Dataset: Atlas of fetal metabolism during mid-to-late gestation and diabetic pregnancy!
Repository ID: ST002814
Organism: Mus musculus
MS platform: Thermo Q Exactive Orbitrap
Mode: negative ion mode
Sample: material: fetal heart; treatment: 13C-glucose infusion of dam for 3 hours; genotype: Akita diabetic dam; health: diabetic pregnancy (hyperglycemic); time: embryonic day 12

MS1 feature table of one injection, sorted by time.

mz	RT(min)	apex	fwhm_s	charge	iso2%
196.0719	4.79	3.1e4	25	-	-
349.0854	4.79	2.5e4	19	-	-
145.9695	4.79	2.5e4	19	-	-
148.9689	4.79	2.4e4	22	-	-
209.9482	4.79	2.2e4	13	-	-
275.0713	4.79	1.9e4	25	-	-
418.1130	4.79	1.9e4	16	-	-
146.9850	4.79	1.8e4	35	-	-
146.9449	4.79	1.8e4	16	-	-
179.9575	4.79	1.7e4	16	-	-
198.0036	4.79	1.6e4	41	-	-
152.0088	4.84	2.3e5	25	-	-
281.0986	4.84	1.8e5	22	-	-
176.0554	4.84	1.6e5	28	1	-
179.0661	4.84	1.2e5	22	-	-
136.0061	4.84	6.2e4	28	-	-
339.9265	4.84	4.9e4	28	-	-
123.9875	4.84	4.7e4	25	-	-
100.0516	4.84	3.4e4	35	-	-
231.0980	4.84	3.1e4	28	-	-
124.9827	4.84	2.9e4	16	-	-
182.9294	4.84	2.7e4	47	-	-
357.9373	4.84	2.4e4	25	-	-
358.0534	4.84	2.3e4	19	-	-
187.0837	4.84	2.1e4	28	-	-
372.1252	4.84	1.9e4	16	-	-
373.0910	4.84	1.8e4	19	-	-
246.9611	4.84	1.7e4	127	-	-
355.1868	4.84	1.6e4	22	-	-
338.9301	4.84	1.5e4	16	-	-
484.1627	4.84	1.1e4	22	-	-
157.0154	4.89	1.4e5	28	-	-
112.0220	4.89	1.2e5	28	-	-
239.9868	4.89	8.2e4	31	1	-
296.0730	4.89	6.0e4	28	-	-
151.0249	4.89	4.9e4	25	-	-
113.0254	4.89	3.3e4	28	-	-
341.1193	4.89	2.4e4	25	-	-
239.0515	4.89	1.8e4	19	-	-
134.0810	4.89	1.8e4	28	-	-
146.9587	4.89	1.4e4	16	-	-
356.1711	4.89	1.2e4	22	-	-
121.0393	4.89	1.1e4	25	-	-
201.1123	4.95	2.1e5	38	1	-
112.0139	4.95	8.9e4	25	-	-
251.0314	4.95	8.6e4	35	-	-
310.0962	4.95	4.6e4	35	1	-
158.0187	4.95	4.2e4	28	-	-
253.0496	4.95	3.5e4	28	-	-
215.9866	4.95	2.7e4	22	-	-
148.0496	4.95	2.4e4	19	-	-
476.1697	4.95	1.7e4	63	-	-
163.0139	4.95	1.5e4	31	-	-
127.0500	4.95	1.4e4	35	-	-
236.0517	4.95	1.3e4	16	-	-
187.0714	5.00	1.8e5	28	1	-
267.0732	5.00	1.2e5	31	1	-
131.0085	5.00	8.3e4	28	-	-
250.0674	5.00	4.2e4	25	-	-
283.1329	5.00	3.2e4	31	-	-
100.0391	5.00	2.0e4	22	-	-
328.9744	5.00	1.8e4	19	-	-
165.0292	5.00	1.7e4	19	-	-
290.1241	5.00	1.7e4	25	-	-
154.0133	5.00	1.3e4	19	-	-
83.0125	5.00	1.3e4	22	-	-
144.0290	5.05	2.7e5	25	1	8
390.1334	5.05	2.1e5	35	1	10
317.1000	5.05	8.4e4	29	-	-
278.1241	5.05	4.0e4	31	-	-
223.9918	5.05	3.7e4	19	-	-
113.0231	5.05	2.3e4	66	-	-
146.0500	5.05	1.4e4	13	-	-
138.9863	5.05	1.4e4	35	-	-
235.9529	5.10	2.0e5	38	-	-
199.0714	5.10	1.8e5	22	1	-
95.0237	5.10	1.6e5	25	-	-
126.0184	5.10	1.3e5	25	-	-
231.0228	5.10	1.1e5	19	1	31
209.0406	5.10	7.5e4	22	-	-
182.9921	5.10	7.4e4	38	-	-
266.0626	5.10	5.7e4	19	-	-
274.0803	5.10	5.5e4	44	-	-
288.0596	5.10	5.1e4	16	-	-
320.1609	5.10	5.0e4	16	-	-
168.0265	5.10	3.1e4	16	-	-
146.0640	5.10	2.8e4	19	-	-
188.0354	5.10	2.3e4	16	-	-
132.1017	5.10	2.1e4	22	-	-
265.0566	5.10	1.8e4	13	-	-
180.0016	5.10	1.8e4	12	-	-
284.1441	5.10	1.4e4	22	-	-
162.0185	5.10	1.4e4	41	-	-
156.0290	5.10	1.4e4	16	-	-
171.0401	5.10	1.3e4	28	-	-
149.0547	5.10	1.3e4	25	-	-
343.8980	5.10	1.1e4	19	-	-
225.0638	5.16	1.1e5	19	1	-
414.1698	5.16	9.1e4	19	1	-
137.0231	5.16	6.7e4	35	-	-
